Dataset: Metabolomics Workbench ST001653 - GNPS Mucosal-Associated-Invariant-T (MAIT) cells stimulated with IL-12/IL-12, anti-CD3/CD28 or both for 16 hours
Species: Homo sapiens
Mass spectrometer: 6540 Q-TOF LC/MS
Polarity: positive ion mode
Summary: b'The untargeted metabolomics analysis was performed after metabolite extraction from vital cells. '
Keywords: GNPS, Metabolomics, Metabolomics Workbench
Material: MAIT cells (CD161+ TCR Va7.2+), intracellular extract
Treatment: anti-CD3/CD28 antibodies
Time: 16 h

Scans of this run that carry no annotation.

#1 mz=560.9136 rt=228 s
strong (>30%): 283.8580 136.0587 119.0335
medium (5-30%): 548.1263 528.3043 510.7158 496.3222 486.5665 427.3329 334.2474 332.2790 275.7018 136.0909 124.9930 108.0356 65.0520
weak (<5%): 496.1123 449.1884

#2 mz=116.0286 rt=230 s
strong (>30%): 90.9039 72.9856
medium (5-30%): 75.3011
weak (<5%): 73.0330

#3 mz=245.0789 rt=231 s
strong (>30%): 211.8707 204.8580 180.9342 118.9201 96.9942 84.9586
medium (5-30%): 211.9018 204.9115 201.0079 189.1028 180.9589 122.0790 84.9983
weak (<5%): 181.0056

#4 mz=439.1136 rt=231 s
strong (>30%): 424.7018 377.8744 206.0651 201.8407 200.0376 160.0054 152.0557 98.0286
medium (5-30%): 424.8109 420.3625 382.8468 380.8502 329.0851 323.7698 296.8760 288.9776 280.9143 206.1481 192.1577 152.0909 98.0588
weak (<5%): 314.0110 98.0854

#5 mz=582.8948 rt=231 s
strong (>30%): 566.9332 552.6892 551.9182 527.1325 480.2489 350.1428 136.0602 97.0295
medium (5-30%): 565.8358 562.1595 534.1328 524.9485 509.0435 498.8282 480.7569 376.6930 375.8276 247.1220 138.1474 136.0862 97.0493 89.9174
weak (<5%): 527.2240 503.9522 495.0358 488.1794

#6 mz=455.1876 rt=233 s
strong (>30%): 455.1858 367.9454 178.0720 123.1580 119.0132 80.9475
medium (5-30%): 434.4375 409.1988 405.7268 380.7150 379.7527 329.9836 214.8656 190.9908 119.0393 80.9710
weak (<5%): 368.0012 178.1106 119.0650

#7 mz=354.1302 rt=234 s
strong (>30%): 330.0554 312.8067 310.7820 302.8608 284.3191 267.8279 179.0766 178.0700 145.0613 137.0621 91.0546 70.0359
medium (5-30%): 287.0231 184.9587 179.1368 178.1384 150.8343 136.9352 91.0972 91.0830 70.0568 66.9684
weak (<5%): 278.3081 221.1836

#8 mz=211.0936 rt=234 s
strong (>30%): 138.9637 122.9661 94.9633 84.9588
medium (5-30%): 207.0481 194.9433 185.9156 165.1296 164.9005 156.0339 138.9956 104.9550 73.9452
weak (<5%): 139.0322 137.0213 123.0116

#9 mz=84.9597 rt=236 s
strong (>30%): 84.9614 64.1598

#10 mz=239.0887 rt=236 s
strong (>30%): 223.0913 204.9013 175.9215 156.9914 127.0393
medium (5-30%): 223.1559 213.8836 200.2518 175.9571 157.8869
weak (<5%): 159.1059

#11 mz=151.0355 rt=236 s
strong (>30%): 138.9283 110.0081 104.9568 68.9808 66.0175
medium (5-30%): 131.9261 73.9906 66.0490
weak (<5%): 104.9955 62.9843 60.9843

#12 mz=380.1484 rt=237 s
strong (>30%): 305.1146 272.2421 234.0793 216.0702 189.0186 180.0525 177.0541 136.0587 97.0267
medium (5-30%): 365.2646 357.1948 334.9743 315.2603 315.1102 290.9010 272.2068 234.1125 219.9238 216.1266 146.0286 136.0902 67.9937
weak (<5%): 189.0789 180.1265

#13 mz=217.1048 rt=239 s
strong (>30%): 217.1010 198.9295 159.1044 136.9306 129.0500 115.9868 110.0265 102.0916 99.0431 94.8982 79.0526 64.0151
medium (5-30%): 207.8298 152.8746 136.9744 135.9807 135.9564

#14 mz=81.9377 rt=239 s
strong (>30%): 81.9392 65.9638
medium (5-30%): 65.9955 61.0811

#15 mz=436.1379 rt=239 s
strong (>30%): 418.7906 418.7567 359.3279 302.8552 266.7605 240.8884 178.0696
medium (5-30%): 434.4696 403.1210 375.8022 343.9974 341.9517 335.1950 294.8208 282.2803 266.8042 178.1059 160.0631 66.9029

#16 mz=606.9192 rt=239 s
strong (>30%): 560.9181 550.6245 535.7879 516.7232 462.8681 176.0540 136.0620
medium (5-30%): 544.4265 540.8283 511.8105 511.3917 420.8694 407.8484 359.0312 352.8885 286.7702 187.8768 137.0618 97.0307
weak (<5%): 535.8882 534.4551 423.8434 136.1106

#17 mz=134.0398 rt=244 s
strong (>30%): 121.0865 118.9216 100.9460 92.9004
medium (5-30%): 86.0179 62.9266
weak (<5%): 121.1277 92.9412

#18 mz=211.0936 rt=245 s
strong (>30%): 194.9561 150.9642 138.9651 122.9660 96.9602 84.9572 80.0474
medium (5-30%): 196.2450 182.1458 169.9743 153.9220 150.9267 122.9957
weak (<5%): 72.9379

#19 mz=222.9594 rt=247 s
strong (>30%): 151.9200 150.0276 149.0232 137.9654 97.9429 85.9426
medium (5-30%): 164.0788 153.9129 133.9088 109.9763 97.9697 93.9721 83.9839 82.0648
weak (<5%): 166.9980 151.9713 149.0735 149.0582 138.9878 138.0249 134.0049 97.9834

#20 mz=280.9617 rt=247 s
strong (>30%): 214.8599 212.9453 176.9099 172.8590 152.0544 151.0480 136.0601
medium (5-30%): 220.8726 176.9471 172.8977 160.0584 152.0921 148.0591 120.0788 113.0394
weak (<5%): 213.0281 136.1268

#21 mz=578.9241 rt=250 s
strong (>30%): 560.9133 485.2338 137.0675 136.0615 101.0613
medium (5-30%): 486.7377 485.2979 407.8414 395.9182 373.9288 372.3302 212.1897 143.9818 120.1570
weak (<5%): 561.6483 467.7460 467.3035 429.1891 387.2010 136.1027 101.1054

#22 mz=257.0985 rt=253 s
strong (>30%): 209.9021 198.9281 172.9315 84.9587
medium (5-30%): 240.9398 218.8623 169.8517 154.9953 154.9811 142.1886 85.0389
weak (<5%): 209.9621 84.9860

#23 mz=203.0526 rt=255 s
strong (>30%): 76.9279
medium (5-30%): 150.8625 140.0473 85.1207

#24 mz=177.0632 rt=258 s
strong (>30%): 149.0223 138.9628 135.9249 121.0738 120.9530 118.9201 65.0378
medium (5-30%): 162.0896 157.9044 136.9305 117.9964 94.0625 94.0424 91.9804
weak (<5%): 121.1162 118.9693 94.0855

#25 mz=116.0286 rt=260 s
strong (>30%): 75.0014 74.9371 72.9851 71.9296 68.9510 60.9875
medium (5-30%): 75.0238 74.9614 72.9350 71.9519 68.9817
weak (<5%): 75.0502 68.9939

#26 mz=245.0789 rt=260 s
strong (>30%): 188.9051 174.8714 109.9251 84.9606
medium (5-30%): 172.8584 119.1379 109.9430 84.9924 62.9810
weak (<5%): 188.9718 63.8872

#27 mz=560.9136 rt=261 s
strong (>30%): 516.1113 513.1898 459.7544 446.8787 312.0485 248.0565 190.0686
medium (5-30%): 527.8566 527.6628 526.9458 526.0677 491.6743 446.9113 429.8742 330.3146 312.1217 266.2288 118.9967

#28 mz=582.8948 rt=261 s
strong (>30%): 567.8922 536.8298 529.6481 519.6111 507.6183 432.4704 137.0628
medium (5-30%): 524.6337 518.6837 468.8591 392.2791 375.2157 136.1266 95.0938
weak (<5%): 137.1068

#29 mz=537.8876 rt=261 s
strong (>30%): 503.7128 478.7718 460.2429 97.0285 83.0484
medium (5-30%): 478.8453 427.2988 427.2746 413.0122 359.2425 304.8766 253.9462 249.8797 147.1570 97.0819 97.0511
weak (<5%): 473.3266

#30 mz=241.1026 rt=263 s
strong (>30%): 198.8329 180.1758 172.8618 122.9674
medium (5-30%): 220.0255 212.8911 196.9587 195.1005 194.9775 194.8708 172.9022 152.0373 138.9625 133.9219 88.9799 74.9293
weak (<5%): 205.1021 172.9346 133.9723
